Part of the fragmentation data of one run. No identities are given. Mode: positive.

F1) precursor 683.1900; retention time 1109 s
n|m/z|int
1|162.9293|18
2|164.0574|5
3|165.0377|5
4|207.0619|5
5|208.1384|5
6|223.1122|5
7|237.0034|100
8|238.0122|45
9|238.9864|44
10|311.0021|9
11|313.0539|5
12|385.0857|6
13|387.0383|5
14|431.1032|5
15|459.0703|5
16|460.0692|5
17|461.0200|10
18|640.5198|5

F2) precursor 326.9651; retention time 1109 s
n|m/z|int
1|133.1313|43
2|152.0203|18
3|187.0530|26
4|189.0266|11
5|201.0074|12
6|221.1107|44
7|249.1005|30
8|250.9227|7
9|253.1600|6
10|256.0994|15
11|265.1043|43
12|267.7695|15
13|281.1086|14
14|285.1895|16
15|295.2594|10
16|307.9975|47
17|309.1867|100
18|310.3190|14

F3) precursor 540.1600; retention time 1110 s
n|m/z|int
1|147.0658|16
2|149.0449|57
3|151.0418|47
4|281.0508|28
5|282.0515|27
6|283.0484|100
7|284.0491|34
8|285.0456|43
9|299.0609|20
10|300.0622|22
11|301.0588|75
12|302.0587|23
13|303.0565|32
14|346.9738|14
15|348.9730|14
16|417.0351|25
17|418.0347|26
18|419.0324|72

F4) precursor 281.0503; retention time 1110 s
n|m/z|int
1|125.1360|18
2|151.1810|10
3|153.1036|27
4|164.9480|9
5|181.9462|10
6|203.1306|12
7|205.1078|15
8|206.1618|40
9|207.0478|25
10|223.2565|16
11|235.2961|12
12|244.2010|12
13|245.1805|7
14|263.1702|100
15|264.1221|11
16|265.0370|9
17|266.9669|15
18|268.9781|10

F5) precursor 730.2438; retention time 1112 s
n|m/z|int
1|184.0155|16
2|237.0332|17
3|311.0471|3
4|681.0737|100

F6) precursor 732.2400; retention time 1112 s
n|m/z|int
1|163.0606|3
2|184.0732|100
3|185.0768|2
4|237.0793|90
5|238.0800|26
6|239.0759|30
7|311.0977|4
8|313.0938|2

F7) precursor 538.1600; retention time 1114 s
n|m/z|int
1|147.0658|25
2|149.0449|88
3|151.0415|24
4|167.0552|11
5|221.0843|16
6|223.0653|12
7|281.0512|87
8|282.0517|42
9|283.0483|100
10|299.0619|57
11|300.0619|29
12|301.0592|66
13|328.9634|18
14|343.0155|18
15|346.9751|21
16|361.0258|17
17|416.0356|14
18|417.0349|98

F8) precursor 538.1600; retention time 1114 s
n|m/z|int
1|281.0582|9
2|282.0778|5
3|283.0727|14
4|298.9680|3
5|504.1971|3
6|505.0840|44
7|519.7708|3
8|521.0657|100

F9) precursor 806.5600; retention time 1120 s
n|m/z|int
1|146.9819|63
2|147.9854|4
3|184.0735|25
4|313.2739|6
5|314.2776|6
6|489.2375|3
7|490.2405|3
8|599.5038|3
9|600.5076|16
10|601.5111|9
11|621.4865|17
12|622.4894|100
13|623.4921|57
14|746.4816|19
15|747.4858|13
16|806.5600|4

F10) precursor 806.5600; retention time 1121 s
n|m/z|int
1|621.6450|4
2|622.5356|19
3|623.4913|7
4|745.7819|15
5|746.5303|100
6|747.3888|33

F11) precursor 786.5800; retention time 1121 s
n|m/z|int
1|124.9999|4
2|184.0734|100
3|185.0771|42
4|186.0778|39
5|187.0814|8
6|645.4867|3

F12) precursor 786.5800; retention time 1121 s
n|m/z|int
1|183.9940|100
2|185.0030|41
3|186.0107|32
4|187.0737|6
5|645.4351|12
6|743.4583|15

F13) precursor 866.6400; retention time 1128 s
n|m/z|int
1|281.1902|3
2|355.0923|27
3|356.1616|7
4|357.1300|18
5|372.2238|4
6|429.0466|7
7|430.2577|5
8|445.2724|5
9|446.1293|3
10|503.1124|3
11|505.0681|6
12|555.9074|5
13|808.5822|100
14|809.1835|6
15|815.3466|3
16|816.5297|4
17|817.2460|17
18|831.1495|11

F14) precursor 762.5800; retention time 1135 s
n|m/z|int
1|125.0000|4
2|184.0734|100
3|185.0771|43
4|186.0778|48
5|187.0813|10

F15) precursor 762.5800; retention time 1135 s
n|m/z|int
1|184.0200|100
2|185.0120|58
3|185.9957|61
4|186.9844|15
5|187.9795|2

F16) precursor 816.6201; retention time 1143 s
n|m/z|int
1|184.1008|9
2|479.3226|2
3|502.3262|5
4|504.5651|4
5|631.5695|24
6|633.7164|2
7|674.7479|8
8|675.5289|13
9|687.4956|5
10|757.5995|10
11|758.5292|100
12|781.3968|4
13|798.7694|3
14|799.5363|3

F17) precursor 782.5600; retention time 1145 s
n|m/z|int
1|146.9819|10
2|184.0733|100
3|577.5143|4
4|597.4850|2
5|598.4885|4
6|599.4930|13
7|623.4783|3
8|723.4852|13
9|782.5580|14

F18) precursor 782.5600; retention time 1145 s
n|m/z|int
1|183.9728|25
2|597.4391|3
3|598.4428|21
4|599.4323|9
5|721.6447|14
6|722.4377|100
7|723.3701|41

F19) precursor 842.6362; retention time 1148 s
n|m/z|int
1|120.9016|5
2|146.9821|9
3|184.0733|100
4|241.0414|5
5|271.7180|5
6|274.8400|5
7|368.1788|5
8|370.3774|5
9|471.8206|5
10|530.3732|5
11|535.0500|6
12|616.9504|5
13|637.5264|12
14|659.5042|41
15|681.1594|5
16|758.7338|5
17|783.4930|9
18|841.0630|5

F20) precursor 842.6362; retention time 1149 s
n|m/z|int
1|184.0365|6
2|657.4893|2
3|659.4850|11
4|783.4680|55
5|784.5211|100
6|806.4688|3

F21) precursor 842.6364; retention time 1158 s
n|m/z|int
1|184.0923|2
2|502.3341|3
3|657.6291|10
4|659.5134|17
5|775.6217|2
6|776.6503|5
7|782.6974|7
8|783.4669|100
9|784.5293|98
10|806.8198|2
11|824.7891|4

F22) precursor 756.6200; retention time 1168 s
n|m/z|int
1|184.0733|100
2|185.0770|35
3|186.0777|26
4|187.0813|3
5|756.6223|6

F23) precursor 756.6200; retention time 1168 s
n|m/z|int
1|183.9749|100
2|184.9855|37
3|185.9460|24
4|187.0283|3
5|632.4080|7

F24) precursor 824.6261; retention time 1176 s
n|m/z|int
1|184.0192|9
2|528.2823|6
3|540.7640|3
4|548.1447|2
5|575.4254|3
6|590.6546|2
7|641.5728|5
8|669.5543|2
9|689.8248|4
10|764.6317|12
11|765.4159|81
12|766.5813|100
13|779.1025|3
14|788.5737|2
15|789.5716|5
16|790.4245|4
17|806.6166|7

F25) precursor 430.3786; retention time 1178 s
n|m/z|int
1|137.1076|3
2|149.0357|4
3|163.0985|12
4|164.0467|28
5|165.0680|100
6|166.0515|21
7|175.0957|5
8|177.0724|4
9|191.0647|6
10|205.1089|40
11|206.0765|6
12|219.1274|7
13|387.3326|9
14|401.3468|14
15|402.3430|10
16|411.3778|15
17|412.3828|15
18|430.3827|59

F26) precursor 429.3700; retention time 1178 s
n|m/z|int
1|149.0004|4
2|163.0538|18
3|165.0074|100
4|175.0504|6
5|177.0320|4
6|189.1715|4
7|191.0487|5
8|201.0886|3
9|205.1566|19
10|219.1056|10
11|233.0899|4
12|303.2081|5
13|317.3198|3
14|331.3248|3
15|359.2043|3
16|373.2626|4
17|401.2978|21
18|411.3135|24

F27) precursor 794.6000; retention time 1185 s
n|m/z|int
1|184.0121|100
2|184.9880|20
3|185.9783|4
4|507.2916|2
5|526.3211|4
6|527.2845|8
7|528.2613|3
8|611.4703|13
9|613.6312|2
10|734.7928|3
11|735.4555|47

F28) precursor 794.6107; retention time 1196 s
n|m/z|int
1|184.0268|52
2|611.4966|24
3|735.4109|100

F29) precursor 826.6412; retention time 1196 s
n|m/z|int
1|183.9962|17
2|462.4366|15
3|464.2419|12
4|574.6479|18
5|586.6719|7
6|594.0701|8
7|603.5186|9
8|627.1202|6
9|641.7172|11
10|765.5384|13
11|766.5274|34
12|767.5032|56
13|768.5687|100
14|781.6752|6
15|793.7906|6
16|794.6719|21
17|796.8002|24
18|797.4595|15

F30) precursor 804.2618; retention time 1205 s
n|m/z|int
1|237.0202|28
2|311.0476|3
3|533.0327|5
4|754.2231|11
5|755.1230|100

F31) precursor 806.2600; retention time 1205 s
n|m/z|int
1|163.0606|3
2|184.0734|4
3|223.0641|3
4|237.0796|100
5|238.0801|27
6|239.0761|26
7|311.0982|5
8|312.0995|2
9|313.0954|2

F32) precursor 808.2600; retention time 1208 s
n|m/z|int
1|163.0606|3
2|184.0733|11
3|223.0638|3
4|225.0595|2
5|237.0794|100
6|238.0800|46
7|239.0760|68
8|240.0768|13
9|241.0716|5
10|311.0988|5
11|312.0999|3
12|313.0948|6

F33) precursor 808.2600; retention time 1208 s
n|m/z|int
1|237.0524|10
2|237.9997|7
3|239.0722|10
4|748.4789|3
5|757.3882|3
6|758.3450|16
7|759.1620|100

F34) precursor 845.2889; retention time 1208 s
n|m/z|int
1|183.9932|13
2|464.3769|7
3|506.4506|6
4|532.4684|3
5|551.4891|6
6|552.3161|4
7|661.5980|11
8|662.5618|6
9|756.7155|4
10|784.6479|28
11|785.4741|100
12|786.4843|46
13|787.2941|3
14|797.4481|4
15|826.6867|3
16|827.6912|3
17|832.5786|8
18|833.6115|5

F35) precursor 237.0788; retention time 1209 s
n|m/z|int
1|89.0773|28
2|104.1063|28
3|121.1552|20
4|139.1524|39
5|158.9151|7
6|161.0790|17
7|171.0869|15
8|172.1180|22
9|177.1842|17
10|178.1572|5
11|179.0484|44
12|191.1926|13
13|195.0555|44
14|201.2073|7
15|218.0203|20
16|219.1217|100

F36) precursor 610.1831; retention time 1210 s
n|m/z|int
1|147.0658|5
2|149.0450|18
3|167.0557|2
4|221.0847|35
5|225.0432|3
6|239.0954|11
7|266.9993|13
8|281.0516|22
9|285.0101|28
10|299.0622|17
11|326.9663|3
12|344.9772|5
13|355.0704|100
14|400.9850|18
15|415.0374|11
16|418.9956|6
17|489.0564|2

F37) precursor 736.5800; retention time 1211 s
n|m/z|int
1|183.9676|100
2|184.9690|29
3|185.9722|10

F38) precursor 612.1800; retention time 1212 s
n|m/z|int
1|149.0450|24
2|221.0846|37
3|222.0853|10
4|223.0810|12
5|239.0952|12
6|266.9991|9
7|281.0514|18
8|283.0489|14
9|285.0101|22
10|286.0105|9
11|287.0070|15
12|299.0622|12
13|301.0594|9
14|355.0704|66
15|356.0710|46
16|357.0679|100
17|402.9828|17
18|417.0350|14

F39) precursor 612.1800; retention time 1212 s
n|m/z|int
1|221.0715|4
2|223.1508|2
3|281.0142|4
4|283.1244|5
5|355.0240|60
6|356.0457|42
7|357.0373|100
8|371.1044|3
9|373.1281|5
10|579.0600|7
11|595.1019|3

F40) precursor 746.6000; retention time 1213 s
n|m/z|int
1|184.0272|100
2|185.0075|24
3|186.0507|9
4|386.2001|5
5|605.4554|7
6|623.5317|3
7|703.4343|43

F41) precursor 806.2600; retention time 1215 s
n|m/z|int
1|163.0603|3
2|184.0737|4
3|223.0643|3
4|237.0796|100
5|238.0803|25
6|239.0761|24
7|311.0984|5
8|312.0988|3
9|313.0951|2

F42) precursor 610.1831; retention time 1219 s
n|m/z|int
1|147.0658|4
2|149.0450|15
3|167.0556|2
4|221.0846|29
5|225.0433|2
6|239.0952|9
7|266.9993|9
8|281.0515|18
9|285.0100|20
10|299.0620|13
11|326.9662|2
12|344.9769|3
13|355.0703|100
14|400.9848|13
15|415.0373|10
16|418.9951|4
17|489.0561|3

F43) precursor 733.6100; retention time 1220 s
n|m/z|int
1|184.0734|100
2|185.0770|26
3|186.0777|10

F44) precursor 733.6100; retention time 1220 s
n|m/z|int
1|183.9720|100
2|184.9700|32
3|185.9819|9
4|715.6016|14

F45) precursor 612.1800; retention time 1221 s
n|m/z|int
1|221.0923|4
2|281.0081|4
3|282.9306|3
4|354.9901|60
5|356.0079|37
6|356.9875|100
7|371.0570|3
8|373.0792|5
9|491.0861|2
10|579.0153|6
11|595.0466|3

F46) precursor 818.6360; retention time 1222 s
n|m/z|int
1|184.0929|16
2|676.7878|3
3|724.4895|2
4|758.4520|3
5|759.5789|27
6|760.5757|100
7|789.1642|2
8|800.4605|2

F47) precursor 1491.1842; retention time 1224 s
n|m/z|int
1|713.7388|3
2|731.5607|56
3|745.6211|4
4|760.5533|87
5|774.6451|10
6|914.7151|2
7|943.5807|100

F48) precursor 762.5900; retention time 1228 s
n|m/z|int
1|184.0118|100
2|185.0199|29
3|186.0196|10

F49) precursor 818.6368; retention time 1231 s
n|m/z|int
1|183.9248|28
2|504.2438|9
3|505.2594|3
4|506.3626|3
5|526.2012|5
6|552.2732|4
7|635.4632|5
8|676.1685|8
9|676.8359|6
10|677.4766|6
11|689.9658|3
12|694.5554|3
13|758.8482|6
14|759.5205|45
15|760.4822|100
16|800.5154|2

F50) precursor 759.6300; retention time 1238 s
n|m/z|int
1|183.9568|100
2|184.9699|23
3|186.0186|9
4|717.4387|3
5|741.6238|25

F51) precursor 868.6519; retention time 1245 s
n|m/z|int
1|464.4426|3
2|502.2533|2
3|808.5119|6
4|809.5567|19
5|810.5443|100
6|832.5721|2

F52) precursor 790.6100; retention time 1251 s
n|m/z|int
1|124.9999|3
2|184.0735|100
3|185.0771|40
4|186.0779|43
5|187.0813|10

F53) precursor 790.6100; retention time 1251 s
n|m/z|int
1|183.9991|100
2|184.9893|41
3|185.9648|37
4|187.0104|6
5|527.3093|2

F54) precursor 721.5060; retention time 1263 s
n|m/z|int
1|184.0733|100
2|185.0766|17
3|211.1321|5
4|212.0170|4
5|280.3002|16
6|332.7669|4
7|660.7780|5
8|679.5193|4

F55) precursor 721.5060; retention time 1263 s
n|m/z|int
1|184.0600|100
2|185.1841|10
3|235.1983|5
4|282.3386|7
5|339.2945|3
6|421.3319|3
7|424.2938|3
8|495.4954|4
9|597.4313|13
10|609.1512|4
11|614.3412|4
12|638.5881|7
13|660.9587|4
14|661.5642|14
15|663.9957|9
16|667.6210|3
17|703.5568|29
18|713.3454|9

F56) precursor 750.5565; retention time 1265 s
n|m/z|int
1|124.9998|3
2|146.9819|13
3|184.0734|100
4|185.0769|21
5|186.0778|8
6|361.2729|4
7|604.5379|5
8|626.5226|4

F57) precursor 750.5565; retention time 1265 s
n|m/z|int
1|184.0148|82
2|184.9953|21
3|186.0889|6
4|361.3278|11
5|364.1735|12
6|387.2833|8
7|390.2469|58
8|392.3981|7
9|603.8654|3
10|604.4938|6
11|607.5414|2
12|609.6241|5
13|625.5018|48
14|626.4872|100
15|663.4054|11
16|706.6426|7
17|707.5446|12
18|732.5650|13

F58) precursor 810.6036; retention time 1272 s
n|m/z|int
1|183.9879|100
2|184.9469|3
3|625.4520|2
4|626.4548|10
5|627.5635|5
6|749.5709|6
7|750.4440|54
8|751.4510|19
9|791.6326|5
10|792.5882|5

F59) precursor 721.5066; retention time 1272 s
n|m/z|int
1|124.9997|3
2|184.0733|100
3|185.0769|27
4|186.0777|15

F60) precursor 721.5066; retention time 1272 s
n|m/z|int
1|183.9845|100
2|184.9662|33
3|186.0151|17
4|479.4807|4
5|480.3679|8
6|481.3179|4
7|597.4573|6
8|661.4532|3
9|703.4970|3
10|704.4667|3

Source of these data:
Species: Homo sapiens
Instrument: LTQ Velos ETD
Study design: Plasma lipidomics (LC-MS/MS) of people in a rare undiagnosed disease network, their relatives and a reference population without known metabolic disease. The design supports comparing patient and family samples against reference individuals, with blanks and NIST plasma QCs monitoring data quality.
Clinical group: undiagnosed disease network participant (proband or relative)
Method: LC-MS/MS lipidomics positive mode
Material: blood plasma
Study: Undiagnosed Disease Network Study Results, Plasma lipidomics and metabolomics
